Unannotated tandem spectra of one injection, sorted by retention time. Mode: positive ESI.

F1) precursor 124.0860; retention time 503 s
Ion m/z   I(rel)
-------------------
124.084   999
108.536   122
102.969   54
90.525    91

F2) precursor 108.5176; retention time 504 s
Ion m/z   I(rel)
-------------------
95.013    999
87.004    568
77.001    636

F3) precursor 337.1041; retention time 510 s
Ion m/z   I(rel)
-------------------
337.106   999
324.096   187
323.826   130
317.084   149
315.314   178
315.096   259
294.086   120
279.970   149
274.099   135
220.032   173
199.029   173
189.121   110
170.047   130
101.071   144

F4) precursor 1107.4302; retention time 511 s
Ion m/z   I(rel)
-------------------
556.224   70
555.221   334
554.218   999
339.106   30
338.103   147

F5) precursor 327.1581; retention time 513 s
Ion m/z   I(rel)
-------------------
327.162   999
324.107   92
297.112   135
285.121   81
279.118   92
271.098   186
269.153   83
259.098   79
241.054   128
227.067   83
213.054   90
211.079   132
145.069   79
121.028   88

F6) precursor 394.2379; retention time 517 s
Ion m/z   I(rel)
-------------------
394.241   999
381.246   99
372.237   111
337.198   126
233.094   82
232.098   594
206.153   97
188.081   76
187.077   546
166.049   103
161.133   105
150.056   80
121.100   88
97.101    97

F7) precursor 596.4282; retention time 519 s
Ion m/z   I(rel)
-------------------
596.433   999
538.401   58
538.355   30
537.395   151
493.327   104
440.196   23
417.314   44
369.380   27
267.175   25
255.173   29
201.127   28
171.118   36
119.082   22
83.047    36

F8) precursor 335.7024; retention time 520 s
Ion m/z   I(rel)
-------------------
317.258   832
314.169   714
311.169   809
280.860   714
265.163   642
246.156   951
238.079   999
204.191   761
199.152   999
188.073   856
149.133   904
147.116   832
139.068   737
82.075    737

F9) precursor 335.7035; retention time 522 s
Ion m/z   I(rel)
-------------------
326.676   682
324.100   585
321.244   609
311.905   609
306.181   682
304.298   999
264.177   901
230.100   804
229.079   634
203.145   707
195.028   634
189.163   658
163.142   682
97.100    682

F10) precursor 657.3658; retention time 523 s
Ion m/z   I(rel)
-------------------
657.369   999
655.378   148
611.363   366
595.393   619
573.311   189
571.343   148
555.304   183
554.218   347
539.293   186
527.309   172
509.295   372
455.249   162
437.238   178
159.032   154

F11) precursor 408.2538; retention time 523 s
Ion m/z   I(rel)
-------------------
408.254   999
399.817   42
313.151   32
247.113   71
247.077   34
246.113   480
230.116   43
187.074   95
180.067   45
173.094   40
147.068   51
121.030   103
86.020    56
84.120    42

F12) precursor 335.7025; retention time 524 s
Ion m/z   I(rel)
-------------------
312.993   837
311.172   627
305.181   604
290.906   743
261.051   627
253.295   837
229.089   697
228.755   859
228.077   999
158.065   674
138.107   697
133.063   651
131.043   604
121.099   743

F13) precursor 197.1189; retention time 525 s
Ion m/z   I(rel)
-------------------
193.966   117
192.979   121
182.052   138
179.049   194
174.974   999
172.037   235
170.042   239
163.037   129
155.086   158
154.052   121
152.033   113
149.015   178
143.058   198
142.045   117

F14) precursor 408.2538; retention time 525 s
Ion m/z   I(rel)
-------------------
408.253   999
396.206   111
294.136   121
283.230   66
273.929   66
273.070   108
269.199   63
247.117   71
246.110   540
221.102   91
187.046   76
159.078   63
121.028   166
105.026   88

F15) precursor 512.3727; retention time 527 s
Ion m/z   I(rel)
-------------------
512.373   999
454.342   77
453.338   168
446.844   38
436.328   39
313.248   48
299.240   37
288.085   44
239.176   47
201.168   44
182.113   36
164.076   37
100.076   48
83.049    64

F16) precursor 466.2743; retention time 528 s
Ion m/z   I(rel)
-------------------
466.273   971
340.291   94
339.289   424
316.205   112
292.204   35
251.160   170
250.159   999
235.134   176
234.128   210
220.112   118
195.101   41
183.043   55
172.112   71
133.102   38

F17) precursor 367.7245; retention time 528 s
Ion m/z   I(rel)
-------------------
351.266   303
315.693   265
315.192   769
306.688   409
306.184   999
282.172   300
280.148   255
273.163   515
264.153   777
255.153   270
237.132   247
195.052   545
177.045   404
159.030   343

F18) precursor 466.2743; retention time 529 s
Ion m/z   I(rel)
-------------------
466.274   650
340.291   270
339.290   999
316.209   71
251.161   176
250.159   815
235.134   138
234.126   286
232.109   47
220.109   115
201.091   49
201.050   62
183.043   120
155.086   66

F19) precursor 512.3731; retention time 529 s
Ion m/z   I(rel)
-------------------
512.375   999
510.352   62
509.252   85
488.053   100
436.334   85
435.326   190
400.779   76
381.270   69
365.148   71
212.052   67
177.127   107
155.088   62
100.076   83
83.046    121

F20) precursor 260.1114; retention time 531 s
Ion m/z   I(rel)
-------------------
244.068   290
243.063   280
241.081   252
237.105   462
231.103   201
230.053   252
229.050   999
228.090   425
227.072   191
213.056   201
205.052   290
203.071   299
199.074   201
167.036   191

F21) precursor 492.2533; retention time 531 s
Ion m/z   I(rel)
-------------------
251.161   150
250.159   999
235.134   188
234.127   220
220.113   113
219.107   36
206.093   48
194.098   33

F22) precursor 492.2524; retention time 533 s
Ion m/z   I(rel)
-------------------
252.174   56
251.162   174
250.159   999
236.136   57
235.134   175
234.128   132
221.118   34
220.113   69

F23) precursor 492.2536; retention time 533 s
Ion m/z   I(rel)
-------------------
489.279   34
252.176   84
251.163   265
250.159   999
236.134   31
235.137   192
235.103   30
234.128   240
220.110   177

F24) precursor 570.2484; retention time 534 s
Ion m/z   I(rel)
-------------------
570.249   999
539.493   18
503.190   29
355.136   37
354.133   262
345.239   41
327.144   58
326.141   147
296.059   22
286.069   45
284.053   21
283.092   23
258.075   29
256.061   37

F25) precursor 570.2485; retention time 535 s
Ion m/z   I(rel)
-------------------
570.248   999
568.228   20
502.185   82
496.185   26
355.136   88
354.134   388
327.140   52
326.139   270
286.068   62
283.081   33
268.060   41
256.060   62
229.086   31
214.047   43

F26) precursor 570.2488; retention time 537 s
Ion m/z   I(rel)
-------------------
570.250   999
542.098   88
502.184   86
354.134   400
345.244   114
335.190   86
327.146   114
326.136   397
296.063   75
286.074   165
256.059   90
252.186   90
228.065   130
186.992   88

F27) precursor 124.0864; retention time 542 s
Ion m/z   I(rel)
-------------------
124.086   999
84.055    49

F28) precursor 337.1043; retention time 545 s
Ion m/z   I(rel)
-------------------
337.105   999
323.370   128
302.904   101
284.895   101
281.082   101
253.888   101
230.090   128
229.094   108
199.079   108
198.099   97
187.037   97
177.049   101
171.109   159
79.054    112

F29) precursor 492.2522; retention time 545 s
Ion m/z   I(rel)
-------------------
252.173   90
251.165   148
250.159   999
236.138   37
235.133   112
234.129   70
220.111   98
196.116   53
181.090   30

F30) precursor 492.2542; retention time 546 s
Ion m/z   I(rel)
-------------------
252.175   60
251.162   240
250.159   999
235.135   211
234.128   162
220.115   88
196.112   80
195.104   38
182.099   33

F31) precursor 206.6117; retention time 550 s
Ion m/z   I(rel)
-------------------
204.109   999
201.099   67
196.105   78
195.104   363
188.101   76
185.025   67
172.097   69
153.069   82
146.996   121
141.980   67
124.989   95
119.087   65
105.057   69
95.088    147

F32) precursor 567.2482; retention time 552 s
Ion m/z   I(rel)
-------------------
567.248   533
522.210   191
521.207   449
338.104   70
274.069   91
273.058   123
272.055   999
250.157   444
245.062   68
244.060   370
235.134   46
234.127   66
207.104   51
201.040   45

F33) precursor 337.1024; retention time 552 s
Ion m/z   I(rel)
-------------------
337.107   999
328.091   134
318.916   179
317.018   174
311.911   154
311.285   234
310.141   164
299.123   144
298.976   129
289.900   174
282.070   164
237.849   134
177.042   134
74.928    134

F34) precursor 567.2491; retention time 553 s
Ion m/z   I(rel)
-------------------
567.250   493
522.212   195
521.203   289
275.073   70
274.070   95
273.057   221
272.053   999
250.157   390
248.145   76
244.062   360
235.131   95
234.129   150
232.113   57
229.087   60

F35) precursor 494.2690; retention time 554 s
Ion m/z   I(rel)
-------------------
265.086   58
253.179   108
252.174   642
251.162   237
250.160   999
235.133   147
234.128   141
229.080   35
220.114   50
205.091   60
196.112   129
181.088   110
169.105   57
144.081   39

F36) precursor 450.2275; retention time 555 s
Ion m/z   I(rel)
-------------------
450.229   999
432.447   24
379.219   30
368.148   27
327.103   35
326.105   94
314.097   32
311.081   19
302.088   19
301.086   30
300.088   151
299.085   20
285.064   80
135.115   25

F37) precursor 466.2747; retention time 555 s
Ion m/z   I(rel)
-------------------
466.274   856
464.272   309
408.185   187
360.363   121
339.286   125
265.275   140
256.109   129
251.163   349
250.157   999
245.085   125
234.128   327
220.114   140
183.045   129
178.051   121

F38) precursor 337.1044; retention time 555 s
Ion m/z   I(rel)
-------------------
337.103   999
329.138   135
317.172   113
315.904   130
314.800   117
313.391   143
311.186   230
308.912   169
299.043   169
273.895   130
247.976   113
191.959   122
137.056   104
95.085    126

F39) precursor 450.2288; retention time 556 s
Ion m/z   I(rel)
-------------------
450.228   999
368.152   32
349.912   30
327.286   32
326.103   67
312.088   62
311.078   69
301.088   73
300.085   224
299.076   37
285.063   102
255.053   47
229.046   30
81.067    47

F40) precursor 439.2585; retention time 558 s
Ion m/z   I(rel)
-------------------
414.137   64
405.121   66
387.121   128
375.158   72
350.124   584
347.056   93
341.121   999
332.120   309
326.100   98
314.124   74
313.147   221
271.016   64
257.079   93
151.146   77

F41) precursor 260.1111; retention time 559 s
Ion m/z   I(rel)
-------------------
244.077   152
235.090   186
231.065   171
229.049   999
227.071   220
217.092   171
215.077   209
212.071   152
208.120   159
205.051   247
203.068   167
201.055   380
193.055   251
174.029   163

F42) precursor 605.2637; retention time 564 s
Ion m/z   I(rel)
-------------------
605.264   999
588.260   360
587.257   458
339.112   159
338.101   874
324.075   75
311.112   80
310.107   581
310.067   94
301.866   76
284.058   78
280.054   114
250.158   215
248.146   78

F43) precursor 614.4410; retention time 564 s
Ion m/z   I(rel)
-------------------
614.444   999
537.390   56
340.131   42
295.241   44
201.166   74
189.162   46
175.152   57
159.119   123
142.089   37
135.119   56
131.084   51
121.099   63
100.078   38
83.047    42

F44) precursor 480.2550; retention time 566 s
Ion m/z   I(rel)
-------------------
430.083   162
424.200   535
413.238   120
353.304   522
272.055   191
269.075   136
253.176   276
252.175   999
251.070   246
250.153   117
229.084   227
213.057   136
196.111   289
184.112   117

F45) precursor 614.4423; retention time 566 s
Ion m/z   I(rel)
-------------------
614.442   999
611.038   34
576.414   34
549.632   38
537.380   40
417.318   37
340.123   136
339.105   52
296.250   38
201.164   45
189.160   34
175.113   39
159.119   35
83.050    42

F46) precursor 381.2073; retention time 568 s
Ion m/z   I(rel)
-------------------
381.208   530
379.284   233
376.916   111
343.858   140
333.119   104
313.142   999
313.103   147
294.855   104
257.084   279
241.051   211
229.088   129
208.031   100
145.030   122
134.058   97

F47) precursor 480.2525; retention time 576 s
Ion m/z   I(rel)
-------------------
480.249   733
477.335   69
425.188   102
424.189   776
412.188   57
353.310   93
318.222   116
262.160   80
253.178   182
252.174   999
251.065   108
213.055   185
196.111   254
175.041   62

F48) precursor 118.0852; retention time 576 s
Ion m/z   I(rel)
-------------------
118.087   999
103.014   60

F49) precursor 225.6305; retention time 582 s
Ion m/z   I(rel)
-------------------
221.962   98
219.076   120
214.123   645
207.215   126
205.116   999
203.135   95
196.112   164
181.948   142
179.152   120
167.120   111
161.968   174
148.084   98
140.040   126
101.958   117

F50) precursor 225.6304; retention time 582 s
Ion m/z   I(rel)
-------------------
223.127   72
220.907   81
218.173   79
214.122   827
205.118   999
196.112   260
191.122   133
182.189   84
173.108   68
161.969   75
152.099   86
147.063   75
109.100   84
82.983    90

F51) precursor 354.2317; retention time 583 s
Ion m/z   I(rel)
-------------------
354.232   999
352.292   26
349.055   29
335.257   37
321.211   34
317.248   42
214.121   31
205.118   77
196.108   33
178.103   23
171.127   31
119.086   22
83.084    44
81.071    40

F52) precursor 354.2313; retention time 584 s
Ion m/z   I(rel)
-------------------
354.232   999
352.283   25
349.063   53
335.260   38
326.197   28
321.209   26
214.122   62
207.172   22
205.117   145
196.107   24
184.113   38
165.007   25
146.992   23
145.103   21

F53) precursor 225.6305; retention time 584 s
Ion m/z   I(rel)
-------------------
214.123   999
213.113   52
205.117   959
196.112   317
191.119   59
187.109   59
182.114   46
174.118   69
161.810   80
147.000   81
128.979   46
125.073   59
110.030   54
105.036   93

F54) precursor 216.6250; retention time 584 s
Ion m/z   I(rel)
-------------------
214.123   779
206.110   124
205.116   999
196.109   156
193.058   120
191.098   116
183.122   148
173.117   172
161.034   216
152.027   152
133.984   104
133.106   136
132.877   104
119.089   192

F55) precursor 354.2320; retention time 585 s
Ion m/z   I(rel)
-------------------
354.230   999
352.249   189
337.051   119
331.302   146
323.033   116
313.180   103
308.094   99
301.186   122
273.138   116
266.112   89
214.104   112
194.119   112
173.113   126
97.100    93

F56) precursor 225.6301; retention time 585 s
Ion m/z   I(rel)
-------------------
221.150   152
216.760   171
214.122   999
213.052   323
205.117   975
202.061   162
196.189   185
196.112   290
183.124   147
173.213   157
152.988   147
143.073   147
129.994   176
79.050    252

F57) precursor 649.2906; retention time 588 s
Ion m/z   I(rel)
-------------------
649.293   999
603.249   40
420.143   72
341.119   53
340.118   174
339.108   40
338.103   139
325.090   63
310.103   72
310.077   66
280.172   87
266.154   43
264.139   38
254.124   46

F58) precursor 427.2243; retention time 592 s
Ion m/z   I(rel)
-------------------
427.224   999
381.206   75
339.121   63
332.176   63
316.212   65
310.107   86
262.097   71
250.160   65
246.839   88
227.086   67
226.953   75
194.098   84
83.085    82
80.950    69

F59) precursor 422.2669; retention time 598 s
Ion m/z   I(rel)
-------------------
405.244   354
377.157   124
376.658   241
269.116   709
256.101   151
255.102   999
244.106   144
243.101   348
203.071   323
189.055   578
164.151   155
163.145   197
149.130   193
147.119   195

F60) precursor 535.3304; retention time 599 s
Ion m/z   I(rel)
-------------------
535.334   44
478.326   31
477.332   69
448.285   31
253.179   206
252.174   999
251.163   35
250.159   104
236.138   33
235.139   31
197.117   82
196.111   235
181.089   109
168.081   65

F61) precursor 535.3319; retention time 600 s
Ion m/z   I(rel)
-------------------
533.312   130
360.154   74
252.175   999
252.109   75
251.166   177
250.159   869
248.152   75
235.139   114
234.132   137
227.830   75
196.115   152
181.086   161
180.081   72
168.082   126

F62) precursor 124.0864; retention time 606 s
Ion m/z   I(rel)
-------------------
124.087   999
84.960    32

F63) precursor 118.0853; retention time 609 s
Ion m/z   I(rel)
-------------------
118.085   999
117.956   120
117.867   32
116.971   146

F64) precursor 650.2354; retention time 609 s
Ion m/z   I(rel)
-------------------
650.237   999
618.409   34
477.288   30
433.856   29
340.121   44
339.101   34
338.103   349
310.106   192
284.164   100
284.055   31
266.154   29
256.059   33
196.109   40
181.089   59

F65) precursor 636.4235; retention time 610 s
Ion m/z   I(rel)
-------------------
636.419   237
618.414   180
285.166   106
284.164   726
267.158   178
266.154   999
238.158   276
226.120   113
224.107   164
210.126   128
196.112   777
181.089   348
180.082   105
121.029   129

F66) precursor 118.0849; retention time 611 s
Ion m/z   I(rel)
-------------------
118.085   999
115.963   53
112.941   67
76.934    144

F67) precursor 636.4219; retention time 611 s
Ion m/z   I(rel)
-------------------
636.422   116
560.362   114
284.163   285
266.153   999
266.106   151
248.143   161
243.104   127
238.151   172
224.106   140
198.128   114
197.117   156
196.112   531
184.115   127
181.088   304

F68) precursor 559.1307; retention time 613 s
Ion m/z   I(rel)
-------------------
559.132   999
557.428   35
554.270   18
512.795   25
505.072   20
373.098   25
372.098   25
371.102   34
357.076   20
344.854   20
266.161   18
227.042   22
224.065   22
109.101   23

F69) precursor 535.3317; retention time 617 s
Ion m/z   I(rel)
-------------------
535.330   574
517.322   999
466.817   238
459.281   406
376.202   215
266.155   468
260.136   164
252.172   281
251.069   199
250.155   215
238.156   363
220.114   250
198.126   191
196.109   254

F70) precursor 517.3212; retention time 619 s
Ion m/z   I(rel)
-------------------
517.325   58
515.352   51
515.303   53
251.162   162
250.159   999
236.137   31
235.133   154
234.130   136
220.112   57
194.102   31
133.097   34

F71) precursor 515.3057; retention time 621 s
Ion m/z   I(rel)
-------------------
513.548   84
497.196   120
467.177   87
413.492   79
369.808   67
359.245   84
358.194   89
307.128   70
251.162   147
250.161   999
235.142   89
234.128   221
220.113   99
193.091   67

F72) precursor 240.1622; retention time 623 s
Ion m/z   I(rel)
-------------------
238.129   55
227.153   106
226.150   999
220.149   66
219.788   71
217.144   549
208.139   64
174.034   60
167.021   348
149.012   577
131.002   232
118.997   75
110.105   55
98.976    90

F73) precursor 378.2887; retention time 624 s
Ion m/z   I(rel)
-------------------
378.290   999
360.244   34
359.309   51
359.247   220
341.307   123
341.235   125
323.223   46
267.267   55
245.158   41
223.049   102
167.023   42
149.010   58
121.029   51
112.027   63

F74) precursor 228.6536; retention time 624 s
Ion m/z   I(rel)
-------------------
217.145   298
214.057   345
213.064   216
201.093   327
187.074   608
187.038   829
185.054   234
175.036   999
173.097   310
173.060   240
167.021   234
155.092   175
147.043   555
131.086   181

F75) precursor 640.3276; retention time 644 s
Ion m/z   I(rel)
-------------------
640.328   999
397.252   120
396.252   545
328.192   191
284.165   76
266.157   137
204.072   109
203.069   537
196.110   149
187.039   119
167.055   156
166.049   765
161.134   59
150.057   63

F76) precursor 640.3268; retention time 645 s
Ion m/z   I(rel)
-------------------
640.325   999
397.258   180
396.255   717
328.190   103
266.151   51
234.114   88
204.074   66
203.070   445
196.108   62
175.041   45
167.055   55
166.049   625
150.055   81
121.027   147

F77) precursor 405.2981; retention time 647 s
Ion m/z   I(rel)
-------------------
405.300   999
403.205   131
390.707   59
363.215   67
362.879   56
362.144   72
361.346   107
349.348   83
310.930   59
168.983   64
163.149   48
147.111   83
121.069   75
90.975    59

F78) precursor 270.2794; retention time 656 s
Ion m/z   I(rel)
-------------------
270.281   999
263.951   58
252.861   55
234.913   89
230.134   51
230.091   85
229.114   58
226.949   85
216.187   85
182.189   55
163.083   72
139.017   65
97.992    116

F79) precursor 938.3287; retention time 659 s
Ion m/z   I(rel)
-------------------
938.316   46
616.499   41
615.502   69
601.225   83
600.220   398
599.218   999
572.224   56
569.170   90
341.128   70
340.117   355
337.285   49
250.123   65
210.092   54
195.066   46

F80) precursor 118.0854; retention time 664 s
Ion m/z   I(rel)
-------------------
118.085   999
95.946    39

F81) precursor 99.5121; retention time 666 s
Ion m/z   I(rel)
-------------------
97.008    999
88.003    225

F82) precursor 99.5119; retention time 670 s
Ion m/z   I(rel)
-------------------
97.009    999
88.012    129

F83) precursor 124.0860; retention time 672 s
Ion m/z   I(rel)
-------------------
124.087   999
116.966   15

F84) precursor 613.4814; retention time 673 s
Ion m/z   I(rel)
-------------------
613.490   999
610.068   97
595.481   166
503.386   136
387.839   89
371.250   125
337.267   139
335.260   266
314.867   136
261.222   103
259.208   89
121.103   136
95.087    108
81.068    100

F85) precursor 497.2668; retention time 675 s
Ion m/z   I(rel)
-------------------
497.265   999
494.782   77
394.762   72
391.839   75
388.749   72
268.174   75
251.168   88
250.159   293
235.134   75
234.121   119
207.018   61
182.082   75
167.073   79
80.947    72

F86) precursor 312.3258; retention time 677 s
Ion m/z   I(rel)
-------------------
310.305   818
274.082   636
267.877   848
266.907   515
249.911   787
241.219   636
239.065   787
196.859   576
177.167   666
150.132   757
149.062   576
145.982   999
145.100   485
125.096   727

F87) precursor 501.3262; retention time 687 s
Ion m/z   I(rel)
-------------------
501.320   33
445.270   40
251.163   240
250.158   999
236.138   38
235.134   253
234.129   147
221.115   37
220.111   78
208.111   38
194.103   32

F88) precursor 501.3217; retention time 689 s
Ion m/z   I(rel)
-------------------
501.320   44
498.956   40
498.610   40
456.850   43
422.066   39
318.216   64
251.164   312
250.158   999
250.103   60
235.137   45
235.066   37
234.112   79
220.111   108
184.886   39

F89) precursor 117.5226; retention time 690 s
Ion m/z   I(rel)
-------------------
115.963   999
112.956   964
76.936    964

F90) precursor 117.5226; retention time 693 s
Ion m/z   I(rel)
-------------------
96.514    999
74.935    703

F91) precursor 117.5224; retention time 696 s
Ion m/z   I(rel)
-------------------
117.976   211
117.953   278
117.069   166
116.968   999

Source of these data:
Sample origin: Citrus sinensis
MS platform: maXis 4G
Preparation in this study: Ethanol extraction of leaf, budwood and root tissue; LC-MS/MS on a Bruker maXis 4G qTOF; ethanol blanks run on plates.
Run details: strain: Ruby Red scion; extract: ethanol; setting: orchard grove; material: Roots; genotype: rootstock 897 (Cleo x Flying Dragon Trifoliate); disease rating: 2.5
Data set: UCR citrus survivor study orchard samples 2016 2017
